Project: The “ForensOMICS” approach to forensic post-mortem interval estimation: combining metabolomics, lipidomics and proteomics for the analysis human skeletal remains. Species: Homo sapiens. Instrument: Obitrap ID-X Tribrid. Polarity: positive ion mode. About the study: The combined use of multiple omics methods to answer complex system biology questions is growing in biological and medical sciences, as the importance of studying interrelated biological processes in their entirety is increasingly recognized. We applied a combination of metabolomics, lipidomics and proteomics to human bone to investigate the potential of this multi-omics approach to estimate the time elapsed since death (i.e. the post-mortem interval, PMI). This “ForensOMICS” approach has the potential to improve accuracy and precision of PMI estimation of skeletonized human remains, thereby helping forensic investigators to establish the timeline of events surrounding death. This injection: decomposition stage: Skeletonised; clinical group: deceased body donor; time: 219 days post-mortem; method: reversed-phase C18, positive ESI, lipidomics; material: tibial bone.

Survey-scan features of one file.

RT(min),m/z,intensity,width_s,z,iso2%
12.95,666.620,2.2e5,4,-,-
12.95,886.859,2.2e5,6,-,-
12.95,957.869,1.9e5,9,-,-
12.96,885.855,2.0e5,4,-,-
12.98,909.624,1.8e5,28,-,-
13.02,791.672,5.9e5,5,-,-
13.02,872.729,3.4e5,6,1,-
13.04,895.774,3.0e5,11,-,-
13.05,869.759,3.8e5,10,1,-
13.05,792.676,3.3e5,6,1,-
13.05,761.548,1.9e5,15,-,-
13.10,916.834,5.5e5,11,1,-
13.13,896.778,2.5e5,10,-,-
13.16,487.363,2.0e5,6,-,-
13.18,988.922,3.8e5,6,1,34
13.18,627.438,1.8e5,7,-,-
13.19,960.892,7.8e5,6,1,31
13.22,674.662,2.4e5,6,1,-
13.23,632.615,3.8e5,5,-,-
13.27,766.767,4.8e5,6,-,-
13.27,708.646,3.3e5,7,1,-
13.27,792.782,2.8e5,3,1,-
13.30,764.751,1.9e5,7,1,-
13.31,794.797,1.9e5,6,-,-
13.32,816.819,8.7e5,6,1,20
13.32,958.881,5.6e5,6,1,-
13.32,842.834,5.0e5,6,1,29
13.32,767.770,2.2e5,7,1,-
13.32,740.752,2.1e5,4,-,-
13.33,806.797,2.8e5,11,1,-
13.37,1046.913,4.4e5,4,1,29
13.37,790.803,4.3e5,5,1,-
13.37,899.748,3.6e5,4,1,-
13.37,946.880,3.1e5,7,-,-
13.37,925.764,2.9e5,5,1,-
13.37,612.763,2.4e5,8,-,-
13.37,938.777,2.2e5,5,-,-
13.37,866.601,2.1e5,12,-,-
13.37,510.367,1.9e5,9,-,-
13.38,857.758,5.0e5,4,1,29
